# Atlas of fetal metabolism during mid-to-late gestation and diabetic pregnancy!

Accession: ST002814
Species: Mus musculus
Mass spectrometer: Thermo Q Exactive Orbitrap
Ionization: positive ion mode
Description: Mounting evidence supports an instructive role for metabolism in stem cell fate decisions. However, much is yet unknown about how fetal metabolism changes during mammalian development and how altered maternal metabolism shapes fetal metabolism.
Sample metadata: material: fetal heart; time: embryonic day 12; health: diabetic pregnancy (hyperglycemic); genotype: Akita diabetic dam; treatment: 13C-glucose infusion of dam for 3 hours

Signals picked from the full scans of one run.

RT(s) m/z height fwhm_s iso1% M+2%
1306 306.9272 9.3e3 158 - -
1306 130.0496 7.4e3 206 - -
1306 217.0063 6.0e3 134 - -
1306 335.1564 4.7e3 62 - -
1306 187.1072 4.5e3 21 - -
1306 445.0533 4.1e3 14 - -
1306 349.0663 3.9e3 21 - -
1309 277.9566 7.4e3 148 - -
1309 155.0698 4.3e3 51 - -
1309 180.1013 4.2e3 48 - -
1312 360.9009 5.7e3 131 - -
1312 335.9056 5.0e3 68 - -
1312 147.0760 4.5e3 51 - -
1312 232.1900 3.9e3 44 - -
1312 230.1742 3.9e3 34 - -
1316 119.0395 1.1e5 212 - -
1316 203.0058 7.4e3 151 - -
1316 161.0804 4.6e3 41 - -
1319 129.0907 1.1e4 690 - -
1319 216.0475 7.7e3 158 - -
1319 111.0805 6.2e3 210 - -
1319 180.0861 6.1e3 110 - -
1319 372.0318 5.8e3 120 - -
1319 154.0858 4.8e3 55 - -
1319 270.1801 4.6e3 34 - -
1319 161.0916 4.5e3 30 - -
1319 91.0540 4.4e3 41 - -
1319 178.9558 4.3e3 45 - -
1319 260.9423 4.1e3 24 - -
1319 129.0656 3.9e3 27 - -
1323 182.0231 5.8e4 220 - -
1323 212.0115 4.3e4 20 - -
1323 212.0744 1.9e4 81 - -
1323 115.0753 1.6e4 659 - -
1323 173.1280 1.1e4 253 - -
1323 199.9794 9.1e3 162 - -
1323 165.0671 8.9e3 196 - -
1323 102.0131 7.8e3 193 - -
1323 245.0192 7.2e3 144 - -
1323 124.0410 5.6e3 58 - -
1323 274.9050 4.9e3 103 - -
1323 84.0447 4.5e3 27 - -
1323 155.1425 4.2e3 51 - -
1326 271.0894 9.8e3 151 - -
1326 304.9858 6.1e3 144 - -
1326 275.9405 5.3e3 99 - -
1329 212.1301 4.4e4 41 - -
1329 260.9966 1.3e4 158 - -
1329 213.1841 4.3e3 31 - -
1329 143.0481 4.1e3 38 - -
1329 161.0496 3.9e3 34 - -
1333 212.1158 2.0e4 51 - -
1333 282.9241 7.8e3 144 - -
1333 155.9897 7.5e3 162 - -
1336 166.0457 4.0e4 223 - -
1336 250.9933 2.2e4 175 - -
1336 212.1080 2.1e4 229 - -
1336 219.9705 1.1e4 148 - -
1336 139.0290 9.5e3 172 - -
1336 254.0626 8.3e3 162 - -
1336 263.9597 7.4e3 144 - -
1336 239.1481 7.1e3 41 - -
1336 174.9466 6.1e3 137 - -
1336 164.0241 4.9e3 58 - -
1336 208.1540 4.8e3 31 - -
1340 173.0164 2.6e4 158 - -
1340 178.9682 2.6e4 152 - -
1340 195.9766 2.6e4 130 - -
1340 121.0187 2.1e4 206 - -
1340 156.0023 1.6e4 148 - -
1340 95.0398 1.2e4 162 - -
1340 162.0449 1.1e4 210 - -
1340 180.0023 1.1e4 158 - -
1340 269.0035 9.7e3 164 - -
1340 159.0072 6.6e3 169 - -
1340 274.9583 6.3e3 148 - -
1340 201.9722 5.2e3 141 - -
1340 80.0499 4.7e3 41 - -
1340 341.9367 4.5e3 89 - -
1340 110.0601 4.3e3 31 - -
1340 164.0492 4.2e3 58 - -
1343 174.0129 1.0e4 148 - -
1343 168.0433 6.2e3 179 - -
1343 191.0269 5.1e3 45 - -
1343 445.0535 4.4e3 21 - -
1343 147.1123 4.0e3 28 - -
1347 212.0112 3.2e4 17 - -
1347 233.9669 1.1e4 168 - -
1347 167.0464 5.5e3 103 - -
1350 141.0505 2.7e4 189 - -
1350 140.9967 1.5e4 210 - -
1350 282.9720 1.0e4 95 - -
1350 116.0018 6.1e3 141 - -
1350 212.9850 4.9e3 51 - -
1350 118.0500 4.5e3 75 - -
1354 97.9915 3.9e4 179 - -
1354 171.9924 6.0e3 41 - -
1354 124.0410 5.4e3 14 - -
1354 258.9277 3.9e3 31 - -
1357 139.0175 1.4e5 185 5 -
1357 162.9286 4.2e4 168 - -
1357 186.9435 4.0e4 165 - -
1357 136.9494 2.7e4 162 - -
1357 96.9575 1.9e4 165 - -
1357 275.0899 1.7e4 147 - -
1357 197.0085 8.9e3 155 - -
1357 239.9632 8.2e3 151 - -
1357 261.9449 6.3e3 144 - -
1357 160.9296 6.0e3 151 - -
1360 202.9211 7.3e4 161 - -
1360 137.9835 5.6e4 168 - -
1360 212.0590 5.5e4 36 - -
1360 290.0334 2.9e4 157 - -
1360 291.0674 2.9e4 161 - -
1360 122.0061 2.8e4 168 - -
1360 274.0560 2.2e4 164 - -
1360 356.0046 1.9e4 154 - -
1360 226.9356 1.7e4 165 - -
1360 200.9315 1.5e4 120 - -
1360 304.9356 1.1e4 158 - -
1360 202.0679 9.4e3 161 - -
1360 340.0276 8.2e3 103 - -
1360 125.0377 6.9e3 165 - -
1360 182.0284 6.8e3 148 - -
1360 308.8845 6.8e3 17 - -
1364 212.1359 2.4e4 30 - -
1364 234.9171 1.8e4 67 - -
1364 274.9351 7.8e3 165 - -
1367 212.0837 7.5e4 226 - -
1367 418.8914 1.7e4 171 - -
1367 126.0523 1.4e4 50 - -
1367 212.0692 1.2e4 30 - -
1367 362.0217 1.2e4 44 - -
1367 296.9168 1.0e4 36 - -
1367 243.1366 9.5e3 40 - -
1367 424.3615 9.3e3 13 - -
1370 290.2679 1.2e5 20 19 -
1370 304.2471 5.0e4 23 - -
1370 406.2208 3.6e4 26 28 -
1370 315.2518 3.5e4 20 - -
1370 297.9589 2.7e4 178 - -
1370 288.2522 2.6e4 20 - -
1370 330.2161 2.3e4 20 - -
1370 351.9359 2.3e4 136 - -
1370 274.9928 2.2e4 174 - -
1370 313.1890 2.1e4 20 - -
1370 374.9019 2.0e4 26 - -
1370 438.3771 2.0e4 23 - -
1370 394.3513 1.8e4 23 - -
1370 306.2989 1.8e4 16 - -
1370 350.3252 1.8e4 16 - -
1370 251.9772 1.7e4 167 - -
1370 299.2570 1.6e4 23 - -
1370 162.1120 1.6e4 26 - -
1370 346.9805 1.5e4 116 - -
1370 328.2007 1.5e4 20 - -
1370 450.0090 1.5e4 30 - -
1370 482.4031 1.4e4 20 - -
1370 286.2003 1.3e4 26 - -
1370 146.1171 1.2e4 33 - -
1370 283.2621 1.2e4 16 - -
1370 293.2212 1.2e4 20 - -
1370 408.3671 1.1e4 16 - -
1370 287.2206 1.1e4 23 - -
1370 388.2101 1.1e4 16 - -
1370 298.2731 1.1e4 20 - -
1370 241.2157 9.8e3 26 - -
1370 168.0684 8.4e3 219 - -
1373 149.0229 1.8e5 23 8 -
1373 432.2365 1.2e5 20 24 -
1373 383.2161 9.8e4 26 22 -
1373 447.9130 9.4e4 16 - -
1373 415.2099 7.3e4 20 26 -
1373 430.8866 7.2e4 16 - -
1373 449.9100 7.0e4 16 - -
1373 278.2104 6.2e4 20 - -
1373 432.8837 5.7e4 16 - -
1373 205.0854 5.5e4 23 - -
1373 272.2574 5.0e4 20 - -
1373 330.1687 4.8e4 23 - -
1373 445.9160 4.7e4 16 - -
1373 190.0493 4.4e4 23 - -
1373 332.2782 4.1e4 20 - -
1373 428.8894 4.1e4 16 - -
1373 258.2418 3.6e4 20 - -
1373 223.0957 3.5e4 26 - -
1373 300.2886 3.5e4 16 - -
1373 200.1640 3.5e4 23 - -
1373 381.2959 3.2e4 16 - -
1373 258.2054 3.0e4 20 - -
1373 451.9070 3.0e4 16 - -
1373 214.1794 2.7e4 26 - -
1373 295.2370 2.7e4 20 - -
1373 256.2261 2.7e4 20 - -
1373 318.2990 2.5e4 20 - -
1373 244.2261 2.5e4 20 - -
1373 296.0503 2.4e4 61 - -
1373 434.8806 2.4e4 16 - -
1373 267.2056 2.2e4 16 - -
1373 297.1586 2.2e4 26 - -
1373 353.2649 2.2e4 16 - -
1373 211.1688 2.2e4 26 - -
1373 336.3248 2.0e4 20 - -
1373 316.2833 2.0e4 20 - -
1373 216.1952 1.9e4 20 - -
1373 249.1846 1.9e4 20 - -
1373 212.1110 1.8e4 30 - -
1373 310.2001 1.8e4 20 - -
1373 177.1269 1.7e4 20 - -
1373 376.3405 1.7e4 20 - -
1373 230.2104 1.7e4 13 - -
1373 222.1483 1.7e4 16 - -
1373 246.1955 1.7e4 20 - -
1373 161.0956 1.6e4 33 - -
1373 212.1165 1.6e4 40 - -
1373 163.0749 1.6e4 26 - -
1373 240.1952 1.6e4 16 - -
1373 375.9358 1.5e4 26 - -
1373 255.2310 1.5e4 23 - -
1373 286.2732 1.5e4 20 - -
1373 257.2213 1.4e4 16 - -
1373 232.1900 1.4e4 23 - -
1373 348.3094 1.4e4 13 - -
1373 174.1485 1.4e4 33 - -
1373 545.9967 1.3e4 26 - -
1373 156.1379 1.3e4 30 - -
1373 336.1794 1.3e4 23 - -
1373 201.1846 1.3e4 13 - -
1373 354.0342 1.3e4 185 - -
1373 284.1957 1.3e4 26 - -
1373 270.2782 1.2e4 13 - -
1373 91.0546 1.2e4 16 - -
1373 253.1902 1.1e4 13 - -
1373 378.8992 1.1e4 23 - -
1373 208.1689 1.1e4 20 - -
1373 346.3304 1.0e4 13 - -
1373 239.1275 1.0e4 33 - -
1373 251.1266 9.9e3 33 - -
1373 452.3930 9.6e3 16 - -
1373 190.1434 9.5e3 275 - -
1373 331.2001 9.0e3 20 - -
1377 238.1793 1.1e5 20 15 -
1377 117.0698 8.7e4 23 - -
1377 250.1794 8.1e4 20 15 -
1377 158.1535 7.4e4 23 - -
1377 228.2315 6.7e4 20 - -
1377 405.1981 4.3e4 23 21 -
1377 200.2004 4.3e4 20 - -
1377 401.2463 4.1e4 26 - -
1377 186.1848 3.1e4 20 - -
1377 212.0146 3.0e4 33 - -
1377 370.2322 2.6e4 26 - -
1377 680.4780 2.6e4 20 46 -
1377 355.3668 2.5e4 16 - -
1377 423.2476 2.4e4 26 - -
1377 231.1156 2.3e4 171 - -
1377 353.2057 2.2e4 26 - -
1377 251.1747 2.1e4 16 - -
1377 214.2160 2.0e4 16 - -
1377 261.1586 2.0e4 23 - -
1377 198.1849 1.9e4 20 - -
1377 219.0981 1.7e4 23 - -
1377 225.1952 1.7e4 20 - -
1377 226.1792 1.6e4 23 - -
1377 340.0400 1.6e4 51 - -
1377 335.1562 1.6e4 26 - -
1377 166.0859 1.6e4 26 - -
1377 262.2370 1.5e4 20 - -
1377 144.1379 1.3e4 77 - -
1377 315.1483 1.3e4 23 - -
1377 91.0539 1.3e4 26 - -
1377 193.1582 1.2e4 20 - -
1377 327.0767 1.2e4 13 - -
1377 224.2003 1.2e4 13 - -
1377 234.1847 1.1e4 20 - -
1377 242.2105 1.0e4 23 - -
1377 366.2090 9.5e3 20 - -
1377 170.1536 8.7e3 17 - -
1377 204.1592 8.0e3 209 - -
1380 237.1953 2.1e5 23 18 -
1380 249.1953 1.1e5 16 15 10
1380 256.2625 1.1e5 16 17 -
1380 181.1330 6.2e4 20 - -
1380 236.0725 6.0e4 30 - -
1380 220.1688 4.4e4 16 - -
1380 212.1255 4.1e4 47 - -
1380 210.1849 3.9e4 16 - -
1380 172.1691 3.6e4 23 - -
1380 151.0862 3.6e4 23 - -
1380 188.9572 3.3e4 23 - -
1380 242.2468 2.3e4 16 - -
1380 180.1013 2.3e4 26 - -
1380 165.1018 2.0e4 23 - -
1380 230.1169 1.9e4 20 - -
1380 433.3551 1.8e4 20 - -
1380 241.0849 1.8e4 23 - -
1380 284.2937 1.6e4 30 - -
1380 194.1533 1.5e4 23 - -
1380 226.1217 1.4e4 13 - -
1380 168.1379 1.2e4 13 - -
1380 247.1795 1.2e4 13 - -
1380 154.1222 1.1e4 26 - -
1380 616.1741 1.1e4 26 - -
1380 192.1380 1.1e4 13 - -
1380 188.1641 1.0e4 40 - -
1380 135.1165 9.3e3 16 - -
1380 119.0854 8.1e3 24 - -
1383 169.1331 7.8e4 30 - -
1383 190.9568 3.1e4 23 - -
1383 236.2002 1.9e4 13 - -
1383 162.0909 1.4e4 23 - -
1383 245.2005 1.3e4 13 - -
1383 179.1173 9.4e3 27 - -
1383 136.1117 8.7e3 39 - -
1383 122.0963 7.9e3 20 - -
1387 220.1324 9.4e4 20 13 -
1387 202.1222 8.1e4 17 - -
1387 195.1851 2.0e4 17 - -
1387 181.1693 2.0e4 13 - -
1387 250.1905 8.5e3 21 - -
1387 171.1198 6.1e3 21 - -
1390 246.2418 2.2e5 21 13 -
1390 158.0960 2.9e4 24 - -
1390 226.1584 2.3e4 18 - -
1390 230.9156 1.3e4 117 - -
1390 198.0908 9.2e3 14 - -
1390 219.1485 7.3e3 65 - -
1393 218.2107 6.9e4 21 - -
1393 122.0599 4.6e4 24 - -
1393 144.0804 1.6e4 21 - -
1393 195.1125 1.4e4 31 - -
1393 224.9072 5.5e3 112 - -
1397 208.9339 2.4e4 143 - -
1397 184.1690 1.8e4 38 - -
1397 614.5690 9.7e3 35 - -
1397 198.0547 9.0e3 18 - -
1397 198.1271 6.2e3 14 - -
1397 128.0703 4.1e3 58 - -
1401 138.0658 1.7e4 46 - -
1401 210.9294 1.0e4 136 - -
1401 147.0548 6.3e3 22 - -
1401 113.0961 4.2e3 33 - -
1404 642.6001 5.3e3 33 - -
1412 298.3455 6.2e3 36 - -
1412 147.0759 5.7e3 108 - -
1412 515.9848 3.8e3 51 - -
1415 178.9856 4.2e4 161 - -
1415 180.9811 1.6e4 146 - -
1415 270.3142 8.2e3 44 - -
1415 188.9474 7.4e3 137 - -
1415 151.0320 6.2e3 22 - -
1415 148.0600 5.9e3 169 - -
1415 373.0231 5.9e3 172 - -
1415 171.1198 5.5e3 29 - -
1415 222.9492 4.6e3 80 - -
1415 224.0907 3.9e3 47 - -
1415 157.1332 3.7e3 33 - -
1419 202.9629 1.3e4 155 - -
1419 169.0014 1.2e4 161 - -
1419 194.0046 6.7e3 127 - -
1419 209.0122 5.5e3 98 - -
1423 212.0742 1.0e4 29 - -
1426 242.2831 2.3e4 54 19 -
1426 208.1902 3.5e3 47 - -
1430 193.0013 9.3e4 158 - -
1430 194.9967 3.6e4 155 - -
1430 214.2521 1.9e4 65 - -
1430 186.9519 1.8e4 168 - -
1430 366.0723 5.3e3 98 - -
1430 139.9875 3.9e3 80 - -
1430 212.1636 3.2e3 36 - -
1434 214.9829 2.3e4 161 - -
1434 196.0122 1.4e4 137 - -
1434 216.9785 9.1e3 141 - -
1434 181.9965 7.9e3 165 - -
1434 322.0353 6.2e3 80 - -
1434 420.0206 5.4e3 137 - -
1434 170.9968 5.1e3 94 - -
1434 209.1527 4.1e3 36 - -
1437 181.0139 4.9e3 98 - -
1441 210.0277 1.4e4 172 - -
1441 207.0169 1.4e4 155 - -
1441 196.9944 5.3e3 112 - -
1444 200.9675 3.1e4 175 - -
1444 212.0240 6.7e3 141 - -
1444 183.0170 5.3e3 69 - -
1444 244.2623 5.0e3 54 - -
1448 247.2257 3.8e3 36 - -
1452 155.1425 3.6e3 54 - -
1455 198.0076 5.8e3 126 - -
1455 230.1298 4.9e3 29 - -
1455 266.9136 4.4e3 155 - -
1455 164.1066 3.8e3 36 - -
1459 194.1533 1.0e4 54 - -
1459 171.1046 4.6e3 40 - -
1459 136.1046 3.4e3 32 - -
1462 268.1530 3.9e3 51 - -
1470 231.1581 4.8e3 147 - -
1470 225.1836 4.3e3 98 - -
1470 199.0962 4.0e3 86 - -
